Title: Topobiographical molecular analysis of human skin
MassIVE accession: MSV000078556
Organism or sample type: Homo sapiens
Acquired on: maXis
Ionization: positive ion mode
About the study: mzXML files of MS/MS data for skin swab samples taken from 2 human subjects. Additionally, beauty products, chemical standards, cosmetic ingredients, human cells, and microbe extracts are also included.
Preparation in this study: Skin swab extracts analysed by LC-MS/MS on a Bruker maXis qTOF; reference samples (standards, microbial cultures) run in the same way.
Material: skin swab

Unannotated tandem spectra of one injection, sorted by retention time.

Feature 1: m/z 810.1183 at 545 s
115.111 14
117.090 11
159.139 8
173.152 19
231.193 11
267.236 8
283.251 9
427.312 12
636.016 10
640.443 16
641.434 10
724.009 8
801.598 13
810.114 100

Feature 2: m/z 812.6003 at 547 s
115.110 18
117.091 9
173.154 20
174.154 8
175.136 7
231.197 11
233.174 16
640.451 11
640.946 14
809.615 65
810.116 100
810.373 7
810.619 54
812.592 77

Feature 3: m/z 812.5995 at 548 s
107.969 7
115.111 14
117.090 12
173.152 16
174.154 6
231.197 7
233.172 8
429.287 9
640.941 7
803.566 9
809.611 88
810.116 100
810.619 73
812.598 83

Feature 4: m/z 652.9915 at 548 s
115.111 15
159.133 12
173.153 11
231.193 8
337.101 13
626.974 8
640.995 9
649.427 9
649.505 93
649.935 10
650.004 100
650.505 40
651.007 24
652.986 30

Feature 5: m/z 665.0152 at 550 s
96.996 15
115.113 27
116.087 15
117.089 15
199.168 50
233.179 18
303.965 17
457.355 16
616.404 16
655.990 34
656.486 21
659.034 15
662.460 16
665.015 100

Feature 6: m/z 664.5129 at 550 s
115.110 12
117.090 8
173.154 10
199.166 7
233.168 10
269.713 7
400.979 6
655.997 12
656.499 9
656.988 6
661.515 10
662.461 6
662.507 9
664.509 100

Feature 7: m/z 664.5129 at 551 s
101.097 3
115.073 2
117.090 4
159.137 2
173.152 5
231.193 5
269.716 3
655.994 7
656.495 5
656.992 5
658.470 3
661.450 2
662.512 3
664.510 100

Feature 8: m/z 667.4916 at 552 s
115.109 14
173.154 9
175.129 6
231.194 6
232.201 4
233.174 7
655.992 12
656.498 13
656.997 7
658.478 11
664.509 95
665.008 100
665.511 44
667.489 51

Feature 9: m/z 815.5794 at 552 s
115.109 8
117.091 5
173.152 9
174.157 4
185.131 4
231.193 6
429.286 4
487.328 4
811.619 6
812.091 53
812.594 100
813.095 57
813.597 25
815.570 26

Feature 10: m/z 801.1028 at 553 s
115.111 24
117.091 21
144.118 12
173.153 46
175.132 14
231.195 30
233.170 11
269.717 12
289.234 19
336.756 10
347.281 13
568.922 12
798.574 11
801.098 100

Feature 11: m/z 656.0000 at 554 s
115.111 15
117.091 12
173.153 49
174.157 14
231.193 46
233.173 29
251.181 12
269.718 22
272.196 11
298.739 16
327.759 17
356.779 15
386.304 12
655.997 100

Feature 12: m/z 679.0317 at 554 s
117.092 13
279.227 12
337.101 18
338.108 11
365.134 66
366.130 23
551.330 17
663.448 21
664.458 12
675.974 30
676.664 16
676.979 13
677.448 39
679.029 100

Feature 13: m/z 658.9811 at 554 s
115.110 34
117.089 20
173.151 54
214.153 17
231.195 16
243.172 18
269.717 23
298.740 21
299.239 14
357.278 14
655.993 100
656.495 58
656.998 45
658.973 23

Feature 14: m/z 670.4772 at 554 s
115.112 3
173.152 6
243.176 2
272.196 4
658.476 3
658.975 4
659.476 3
666.986 74
667.490 100
667.989 43
668.492 14
670.467 22

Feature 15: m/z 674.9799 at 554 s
117.089 24
173.149 21
244.130 19
337.107 24
351.281 19
365.135 72
591.462 19
655.988 19
667.467 21
670.057 31
670.969 25
671.180 21
671.477 27
674.973 100

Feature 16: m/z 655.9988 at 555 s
115.111 21
173.152 31
175.131 8
231.194 20
233.173 15
243.174 8
269.718 11
289.235 12
298.737 17
301.214 8
327.757 13
347.278 8
356.780 8
655.995 100

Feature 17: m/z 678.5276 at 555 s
117.090 6
255.234 8
337.101 6
365.131 19
495.266 5
551.324 4
666.464 5
669.993 8
670.512 4
674.974 19
675.473 13
675.985 10
676.483 8
678.524 100

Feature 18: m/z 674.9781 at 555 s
115.113 11
117.089 12
173.151 18
233.170 11
365.134 17
366.139 10
663.497 8
666.467 9
666.967 8
670.017 15
670.972 25
671.468 12
672.490 16
674.974 100

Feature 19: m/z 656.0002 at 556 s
115.111 17
117.090 8
173.153 41
175.132 7
231.195 22
233.174 13
269.716 14
298.739 15
299.238 10
301.218 8
327.760 16
328.262 8
356.781 8
655.997 100

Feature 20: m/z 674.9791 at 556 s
115.112 18
117.090 16
173.152 16
174.154 9
231.196 9
255.230 9
365.134 18
655.985 12
666.466 11
670.006 11
670.971 35
671.475 30
672.487 18
674.974 100

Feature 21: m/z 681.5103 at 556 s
115.110 5
173.153 10
231.194 5
255.230 6
365.135 7
366.133 4
670.018 6
670.516 6
677.953 11
678.452 8
678.523 100
679.026 83
679.527 40
681.505 26

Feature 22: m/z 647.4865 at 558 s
115.111 45
117.090 24
159.137 12
173.152 100
175.131 45
203.166 9
231.195 45
233.173 33
289.231 15
291.215 17
349.259 23
644.953 12
645.469 10
647.487 11

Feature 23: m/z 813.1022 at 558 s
115.111 13
117.089 11
173.152 22
175.133 5
231.194 10
233.174 6
801.091 4
801.603 4
809.614 76
810.031 3
810.116 99
810.616 100
811.120 38
813.094 49

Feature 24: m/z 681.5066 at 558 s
115.110 4
117.092 5
173.153 9
365.139 9
670.021 3
670.510 7
677.454 6
677.952 10
678.461 9
678.526 100
678.954 9
679.027 87
679.529 49
681.507 42

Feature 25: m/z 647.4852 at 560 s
115.111 46
117.090 37
173.152 100
174.154 16
175.132 30
203.157 18
231.195 54
233.172 49
289.233 22
291.213 27
337.108 16
347.276 18
349.259 34
407.302 16

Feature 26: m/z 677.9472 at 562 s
115.076 18
115.110 44
173.155 24
231.191 17
258.143 15
280.260 14
297.274 14
337.103 23
365.132 53
670.513 18
674.972 100
675.468 55
675.977 22
677.952 77

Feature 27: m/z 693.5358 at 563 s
115.111 14
117.091 8
173.154 12
174.152 7
233.171 8
270.215 6
443.838 6
658.963 6
676.647 6
685.023 15
685.957 6
691.507 11
691.576 8
693.531 100

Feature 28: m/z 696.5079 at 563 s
115.111 9
117.087 14
173.152 12
174.156 9
175.129 16
225.146 7
291.228 9
669.467 7
685.011 17
685.512 9
693.531 100
694.027 89
694.534 54
696.509 65

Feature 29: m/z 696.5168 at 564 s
115.111 6
117.090 7
173.152 12
231.195 8
233.178 6
685.016 7
685.522 5
686.018 7
693.531 100
693.598 8
694.033 88
694.340 5
694.533 45
696.510 61

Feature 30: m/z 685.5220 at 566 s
115.110 22
173.152 70
174.155 17
231.193 35
250.203 13
269.719 29
270.223 13
272.197 14
289.235 12
298.742 19
327.761 24
347.276 14
356.781 19
685.517 100

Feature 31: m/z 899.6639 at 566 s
115.111 9
117.089 11
173.152 28
231.192 16
233.175 10
255.156 12
307.258 9
814.574 11
815.061 10
896.676 74
896.814 9
897.176 100
897.682 58
899.658 42

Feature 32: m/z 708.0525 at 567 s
115.109 14
167.070 10
173.152 16
281.243 14
283.266 23
365.133 42
496.253 12
551.336 11
704.496 21
704.997 22
705.499 20
705.595 14
706.473 20
708.049 100

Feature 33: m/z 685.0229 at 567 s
115.111 30
117.089 9
173.152 26
231.193 29
233.175 12
269.719 12
270.223 9
289.236 13
298.741 12
299.240 9
327.759 12
356.779 10
357.283 7
685.017 100

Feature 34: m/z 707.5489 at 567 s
115.111 8
117.090 8
173.154 8
174.151 6
270.250 8
283.261 13
365.134 32
366.139 14
695.996 7
703.988 18
704.495 30
704.994 8
705.495 10
707.549 100

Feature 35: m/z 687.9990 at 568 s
115.110 27
117.089 22
173.152 55
174.157 18
231.195 53
233.175 19
269.718 21
270.218 15
327.759 23
328.262 14
685.018 99
685.518 100
686.021 63
687.992 18

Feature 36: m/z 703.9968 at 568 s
115.110 20
117.088 16
159.136 23
173.153 30
283.264 15
365.135 50
695.488 16
696.486 19
699.990 25
700.506 31
701.033 18
701.430 15
701.525 19
703.992 100

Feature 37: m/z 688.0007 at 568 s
115.112 21
117.090 25
173.152 70
231.194 29
233.172 18
269.716 32
272.200 15
291.216 13
298.737 15
299.240 13
685.015 100
685.519 94
686.020 49
687.996 40

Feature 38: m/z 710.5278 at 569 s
115.111 4
117.090 8
173.153 10
365.136 12
366.141 4
685.506 5
699.024 6
699.545 5
706.975 15
707.476 10
707.549 100
708.049 70
708.547 46
710.527 36

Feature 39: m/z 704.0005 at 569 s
115.111 7
117.090 12
118.092 5
173.152 15
231.190 6
233.172 6
309.275 6
365.134 11
617.436 6
695.477 12
699.990 31
700.497 15
700.985 12
703.994 100

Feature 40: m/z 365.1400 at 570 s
133.082 66
151.093 59
184.888 66
227.899 62
243.095 100
322.168 62

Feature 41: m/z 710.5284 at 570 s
115.110 7
117.091 7
173.152 6
231.195 4
365.132 7
699.027 4
706.479 6
706.978 13
707.478 9
707.545 97
707.970 4
708.047 100
708.548 48
710.527 24

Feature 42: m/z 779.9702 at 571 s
135.119 8
173.181 7
670.450 8
696.008 15
696.508 16
697.009 10
698.487 95
698.989 100
699.489 28
699.988 23
776.961 8
777.091 8
777.451 12
777.552 14

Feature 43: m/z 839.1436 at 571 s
114.065 7
173.153 7
175.127 11
233.174 7
243.168 8
309.275 9
428.743 8
698.479 9
757.447 7
833.232 9
836.633 10
837.559 11
837.622 12
839.140 100

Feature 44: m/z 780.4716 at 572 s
348.277 12
615.477 20
696.008 19
696.511 30
697.022 16
697.508 14
698.487 100
698.987 94
699.042 17
699.487 65
699.984 17
700.491 16
777.430 23
778.932 18

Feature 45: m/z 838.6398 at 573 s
115.111 8
117.091 12
173.152 11
175.130 8
233.175 8
429.284 8
530.985 6
696.028 6
698.488 14
699.503 8
709.425 6
834.679 8
836.574 8
838.633 100

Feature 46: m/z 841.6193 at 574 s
115.111 9
117.091 14
173.156 18
231.192 8
233.175 9
283.262 11
289.239 9
699.475 8
738.725 8
830.640 7
838.631 100
839.138 91
839.641 38
841.618 62

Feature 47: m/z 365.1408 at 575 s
129.990 82
158.960 100
162.083 85
179.097 74
195.123 70
212.040 70
243.097 67
323.879 70
349.302 85
363.178 93

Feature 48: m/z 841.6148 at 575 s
115.113 13
116.114 7
117.092 18
173.153 22
231.195 10
233.171 11
255.160 7
698.984 6
830.624 8
831.133 6
838.634 100
839.138 98
839.640 74
841.616 71

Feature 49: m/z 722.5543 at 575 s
115.110 16
135.046 9
135.124 10
283.257 11
293.226 10
309.152 10
429.275 10
582.384 9
705.507 10
720.547 15
720.612 12
720.672 9
721.043 12
722.551 100

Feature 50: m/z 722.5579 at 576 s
115.114 9
173.152 18
233.169 8
283.258 8
326.338 6
357.198 6
705.495 6
706.496 7
714.035 6
714.543 10
719.435 6
719.480 6
720.623 9
722.551 100

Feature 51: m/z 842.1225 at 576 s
115.111 9
117.089 10
173.152 19
175.131 10
231.193 14
233.174 7
289.244 4
430.280 4
838.407 5
838.634 51
839.138 100
839.640 48
840.142 33
842.118 36

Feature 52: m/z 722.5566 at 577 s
115.110 5
117.090 4
173.153 9
175.131 6
231.195 3
289.237 3
369.264 4
714.035 14
714.540 6
716.504 3
719.554 3
720.517 4
720.656 4
722.552 100

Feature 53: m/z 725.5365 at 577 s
115.111 10
117.089 7
173.152 9
175.133 4
233.175 7
269.714 5
427.291 5
714.537 6
715.524 4
722.051 4
722.552 83
723.054 100
723.552 41
725.532 45

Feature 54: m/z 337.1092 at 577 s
107.967 95
145.101 100
159.080 95

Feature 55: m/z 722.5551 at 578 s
115.110 7
117.090 5
145.122 2
173.154 5
175.132 3
231.193 3
233.173 2
283.259 2
327.766 2
705.498 2
714.041 7
714.538 5
715.034 4
722.552 100

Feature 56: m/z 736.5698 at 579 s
116.110 9
173.151 15
174.157 10
227.198 9
309.279 12
402.849 9
563.364 9
729.057 10
732.556 11
733.019 19
733.515 17
733.634 13
734.025 24
736.567 100

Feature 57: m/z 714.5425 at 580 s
115.074 14
115.111 10
117.089 19
173.153 56
175.130 11
231.195 25
233.168 15
289.234 10
298.740 23
356.781 13
357.281 11
394.811 11
712.526 9
714.539 100

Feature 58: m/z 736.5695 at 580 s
117.091 11
123.937 8
171.140 7
173.153 12
231.191 11
269.722 8
319.088 7
669.724 8
725.582 8
733.016 15
733.514 33
734.017 13
735.022 9
736.567 100

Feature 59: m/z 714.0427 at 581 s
115.110 19
117.089 19
173.152 43
174.155 12
175.132 13
231.194 26
233.174 10
241.197 10
269.718 23
289.239 9
298.738 16
327.757 10
347.277 8
714.038 100

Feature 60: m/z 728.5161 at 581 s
115.111 4
173.153 6
214.154 3
243.177 2
272.197 3
429.282 2
717.015 4
724.552 2
725.031 71
725.533 100
726.033 64
726.533 20
728.509 19

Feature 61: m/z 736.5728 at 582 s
115.112 11
117.090 7
173.150 7
174.154 5
176.140 4
255.226 5
309.274 6
725.495 5
733.014 19
733.515 27
734.021 20
734.515 20
734.993 6
736.569 100

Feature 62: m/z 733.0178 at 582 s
115.110 21
118.092 12
156.133 12
166.122 13
173.152 24
233.173 24
282.242 12
401.127 13
415.177 12
725.008 18
729.009 38
729.512 35
730.023 13
733.017 100

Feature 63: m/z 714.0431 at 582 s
115.110 20
117.090 18
173.153 42
175.132 9
231.196 15
233.173 14
269.720 13
272.199 7
289.235 15
298.739 12
327.758 14
356.780 6
386.304 6
714.040 100

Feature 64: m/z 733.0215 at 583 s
115.111 15
141.108 13
173.153 13
175.130 10
233.174 10
283.263 12
725.013 12
728.495 11
729.012 37
729.522 37
730.005 24
730.543 16
731.458 9
733.018 100

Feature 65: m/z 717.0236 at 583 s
115.110 16
117.089 14
173.152 52
175.133 12
231.196 18
233.176 9
269.718 21
270.220 8
298.738 10
327.759 11
714.038 75
714.540 100
715.040 35
717.020 13

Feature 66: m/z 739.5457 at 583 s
115.074 4
115.108 7
117.089 5
173.153 13
728.049 3
735.997 12
736.194 5
736.498 12
736.565 61
737.069 100
737.497 8
737.571 40
737.930 5
739.547 34

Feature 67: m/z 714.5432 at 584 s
115.111 33
117.091 31
173.153 100
175.132 29
185.131 26
214.154 49
231.194 73
233.174 40
243.175 20
269.720 58
272.197 32
289.236 26
291.214 22
347.274 26

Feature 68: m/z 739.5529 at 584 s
115.112 4
117.089 3
173.151 13
269.238 5
728.554 3
735.508 5
735.997 18
736.499 5
736.566 100
736.988 4
737.070 89
737.304 3
737.567 44
739.549 24

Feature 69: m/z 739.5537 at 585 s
117.090 8
173.153 9
175.132 4
233.174 4
729.060 6
735.497 6
735.996 12
736.045 4
736.499 14
736.566 79
737.003 10
737.070 100
737.571 62
739.549 29

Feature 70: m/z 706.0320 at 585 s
115.110 34
117.089 43
173.152 100
175.129 73
231.193 32
289.239 26
291.212 22
347.276 33
349.255 31
365.135 57
366.150 24
387.260 24
495.267 26
551.328 41

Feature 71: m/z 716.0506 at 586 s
115.110 20
117.091 13
173.153 57
174.157 9
175.130 12
231.194 27
233.174 15
249.206 10
269.718 12
289.238 15
298.738 13
327.761 8
714.037 100
714.541 87

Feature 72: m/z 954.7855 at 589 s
145.120 100
146.123 16
217.181 40
218.179 12
289.235 67
290.241 13
361.294 46
433.352 21
505.405 17
577.459 17
649.521 23
937.755 38
938.760 17
954.785 51

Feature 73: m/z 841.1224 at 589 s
115.111 6
116.112 3
117.091 9
173.154 15
174.156 5
231.192 6
233.173 3
291.214 4
347.271 3
830.120 3
838.140 3
838.636 82
839.138 100
841.111 58
